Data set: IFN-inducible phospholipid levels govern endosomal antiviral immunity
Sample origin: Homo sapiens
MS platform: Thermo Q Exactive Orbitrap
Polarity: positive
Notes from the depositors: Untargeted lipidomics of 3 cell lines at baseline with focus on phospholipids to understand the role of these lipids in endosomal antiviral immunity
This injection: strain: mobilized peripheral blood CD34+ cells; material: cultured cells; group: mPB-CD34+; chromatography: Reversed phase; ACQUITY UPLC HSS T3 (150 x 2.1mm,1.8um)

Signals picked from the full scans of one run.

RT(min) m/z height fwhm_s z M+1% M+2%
12.10 168.138 7.1e3 8 - - -
12.10 473.250 6.7e3 7 - - -
12.12 811.559 1.1e4 100 - - -
12.12 178.159 7.2e3 14 - - -
12.13 459.351 9.5e3 77 - - -
12.13 185.129 8.4e3 67 - - -
12.13 237.185 7.1e3 35 - - -
12.13 209.154 6.6e3 7 - - -
12.13 223.154 6.3e3 7 - - -
12.15 906.848 4.9e4 7 1 79 -
12.15 932.863 2.4e4 6 1 67 -
12.15 139.131 1.6e4 167 - - -
12.15 219.127 7.7e3 23 - - -
12.15 149.060 7.0e3 26 - - -
12.15 183.149 6.7e3 5 - - -
12.15 629.552 5.5e3 5 - - -
12.15 783.723 5.5e3 7 - - -
12.16 127.118 2.2e4 17 - - -
12.16 195.138 6.8e3 9 - - -
12.18 196.170 6.0e3 9 - - -
12.19 256.191 8.7e3 78 - - -
12.19 257.267 8.5e3 61 - - -
12.19 253.180 8.4e3 45 - - -
12.19 265.216 6.5e3 7 - - -
12.19 196.189 6.5e3 16 - - -
12.19 225.196 6.4e3 9 - - -
12.19 388.253 6.1e3 9 - - -
12.21 155.148 6.5e4 32 - - -
12.21 141.133 5.5e4 31 - - -
12.21 894.848 4.2e4 6 1 56 -
12.21 132.133 2.7e4 30 - - -
12.21 140.107 1.7e4 265 - - -
12.21 290.082 1.7e4 123 - - -
12.21 127.119 1.5e4 7 - - -
12.21 216.160 1.4e4 89 - - -
12.21 137.080 1.1e4 120 - - -
12.21 170.148 1.1e4 18 - - -
12.21 164.144 9.6e3 49 - - -
12.21 197.194 9.4e3 7 - - -
12.21 127.112 7.3e3 47 - - -
12.21 404.206 6.3e3 12 - - -
12.21 231.186 6.2e3 17 - - -
12.22 920.863 2.8e4 6 1 63 -
12.22 419.169 8.0e3 9 - - -
12.22 285.242 7.0e3 10 - - -
12.22 272.185 6.7e3 28 - - -
12.24 170.161 9.5e3 8 - - -
12.24 197.211 9.4e3 8 - - -
12.24 476.357 6.4e3 9 - - -
12.24 363.253 5.8e3 6 - - -
12.25 169.177 2.7e4 83 - - -
12.25 946.879 1.6e4 5 1 72 -
12.25 183.194 1.5e4 22 - - -
12.25 530.981 1.0e4 24 - - -
12.25 243.032 7.9e3 60 - - -
12.27 166.159 1.2e4 112 - - -
12.27 455.409 7.8e3 14 - - -
12.27 220.033 6.3e3 12 - - -
12.27 386.349 5.8e3 5 - - -
12.30 908.863 6.7e4 5 1 61 22
12.30 664.456 8.1e3 35 - - -
12.30 182.173 5.9e3 5 - - -
12.30 934.879 4.2e4 6 1 54 -
12.30 960.894 2.1e4 7 1 64 -
12.30 155.133 1.6e4 29 - - -
12.30 217.012 8.2e3 26 - - -
12.30 127.108 6.8e3 6 - - -
12.33 155.167 1.0e4 54 - - -
12.33 141.149 8.9e3 53 - - -
12.33 183.102 6.8e3 17 - - -
12.35 922.879 4.3e4 5 1 59 -
12.35 127.128 2.5e4 93 - - -
12.35 225.215 9.0e3 33 - - -
12.36 141.134 4.8e4 17 - - -
12.36 142.144 2.2e4 7 - - -
12.36 948.894 2.2e4 7 1 77 -
12.36 974.908 1.2e4 3 - - -
12.36 145.142 7.7e3 55 - - -
12.36 227.128 6.1e3 20 - - -
12.36 312.326 5.6e3 6 - - -
12.38 239.149 8.9e3 37 - - -
12.38 127.131 7.6e3 22 - - -
12.38 443.304 5.8e3 5 - - -
12.38 168.138 5.7e3 10 - - -
12.39 154.142 6.0e4 533 - - -
12.39 169.162 2.5e4 38 - - -
12.39 127.118 2.1e4 12 - - -
12.39 188.143 9.4e3 40 - - -
12.39 548.467 8.4e3 8 - - -
12.39 550.628 6.8e3 14 - - -
12.39 167.034 6.4e3 24 - - -
12.39 192.175 6.3e3 14 - - -
12.41 141.186 1.5e4 7 - - -
12.41 419.169 5.7e3 5 - - -
12.41 140.143 5.7e3 10 - - -
12.41 184.206 5.5e3 7 - - -
12.42 988.924 1.0e4 7 1 84 -
12.42 199.144 9.0e3 98 - - -
12.44 936.894 3.9e4 6 1 73 -
12.44 132.133 3.7e4 18 - - -
12.44 962.910 2.3e4 7 1 72 -
12.44 243.178 8.2e3 43 - - -
12.44 182.173 6.7e3 17 - - -
12.44 371.327 6.7e3 14 - - -
12.45 223.176 1.6e4 28 - - -
12.45 240.228 1.2e4 48 - - -
12.45 351.001 9.2e3 14 - - -
12.45 461.359 8.1e3 29 - - -
12.45 270.957 8.0e3 6 - - -
12.45 149.060 7.5e3 5 - - -
12.45 225.196 6.1e3 13 - - -
12.45 218.190 6.0e3 11 - - -
12.45 476.357 6.0e3 6 - - -
12.45 161.173 5.5e3 12 - - -
12.47 197.210 8.4e3 8 - - -
12.47 413.362 5.5e3 16 - - -
12.48 183.194 1.3e4 46 - - -
12.48 155.135 1.2e4 9 - - -
12.48 144.175 1.1e4 88 - - -
12.48 276.253 7.8e3 73 - - -
12.48 680.482 7.4e3 10 - - -
12.48 285.242 7.4e3 10 - - -
12.48 188.165 6.7e3 17 - - -
12.48 452.321 5.9e3 16 - - -
12.50 950.910 3.6e4 5 1 67 -
12.50 976.925 1.4e4 4 1 87 -
12.50 249.243 1.0e4 6 - - -
12.50 217.111 9.2e3 53 - - -
12.50 898.607 8.2e3 49 - - -
12.50 260.928 7.3e3 12 - - -
12.50 376.217 7.2e3 9 - - -
12.50 228.021 6.4e3 17 - - -
12.50 127.108 6.4e3 6 - - -
12.50 182.142 6.1e3 29 - - -
12.50 155.165 1.8e4 69 - - -
12.50 209.154 6.4e3 24 - - -
12.53 249.264 1.4e4 21 - - -
12.53 155.148 6.0e4 18 - - -
12.53 132.096 1.1e4 47 - - -
12.53 782.721 7.8e3 6 - - -
12.53 196.133 7.3e3 36 - - -
12.53 125.116 7.0e3 9 - - -
12.53 548.466 6.8e3 3 - - -
12.53 143.139 6.7e3 9 - - -
12.53 209.161 5.5e3 13 - - -
12.55 141.133 5.7e4 53 - - -
12.55 127.118 2.2e4 26 - - -
12.55 196.158 1.5e4 28 - - -
12.55 267.247 1.2e4 53 - - -
12.55 183.179 1.2e4 11 - - -
12.55 178.159 6.4e3 18 - - -
12.55 198.080 5.7e3 19 - - -
12.56 223.154 7.7e3 12 - - -
12.56 157.097 6.5e3 8 - - -
12.56 473.250 6.2e3 8 - - -
12.58 964.926 1.7e4 7 1 77 -
12.58 267.232 6.0e3 28 - - -
12.59 239.225 1.0e5 76 - - -
12.59 266.244 8.9e4 54 - - -
12.59 260.258 9.6e3 74 - - -
12.59 363.230 8.2e3 9 - - -
12.59 664.456 5.5e3 9 - - -
12.61 241.222 3.3e4 70 - - -
12.61 155.208 1.8e4 26 - - -
12.61 978.941 1.3e4 5 - - -
12.61 283.117 6.9e3 12 - - -
12.61 534.451 5.6e3 6 - - -
12.62 144.102 5.9e3 9 - - -
12.62 197.154 5.7e3 15 - - -
12.64 249.266 1.6e4 57 - - -
12.64 170.161 6.7e3 5 - - -
12.65 141.093 1.2e4 4 - - -
12.65 450.936 8.0e3 6 - - -
12.65 496.899 7.4e3 14 - - -
12.65 234.917 7.3e3 14 - - -
12.65 181.028 6.5e3 9 - - -
12.65 262.238 6.0e3 12 - - -
12.65 254.248 5.5e3 13 - - -
12.67 209.161 6.4e3 9 - - -
12.68 197.210 8.5e3 10 - - -
12.68 469.403 7.8e3 11 - - -
12.68 457.276 7.8e3 9 - - -
12.68 224.164 7.7e3 7 - - -
12.68 272.185 6.8e3 20 - - -
12.68 515.007 6.1e3 9 - - -
12.68 130.164 5.5e3 5 - - -
12.70 213.204 7.2e3 17 - - -
12.70 200.184 6.4e3 21 - - -
12.70 740.674 5.9e3 14 - - -
12.71 419.169 6.8e3 8 - - -
12.71 263.237 6.3e3 13 - - -
12.71 376.217 5.9e3 6 - - -
12.73 183.179 1.2e4 7 - - -
12.73 226.023 7.9e3 40 - - -
12.73 157.097 6.2e3 16 - - -
12.73 700.598 6.0e3 20 - - -
12.73 782.720 5.6e3 12 - - -
12.76 420.318 8.5e3 24 - - -
12.76 822.751 7.1e3 22 - - -
12.76 183.149 6.2e3 9 - - -
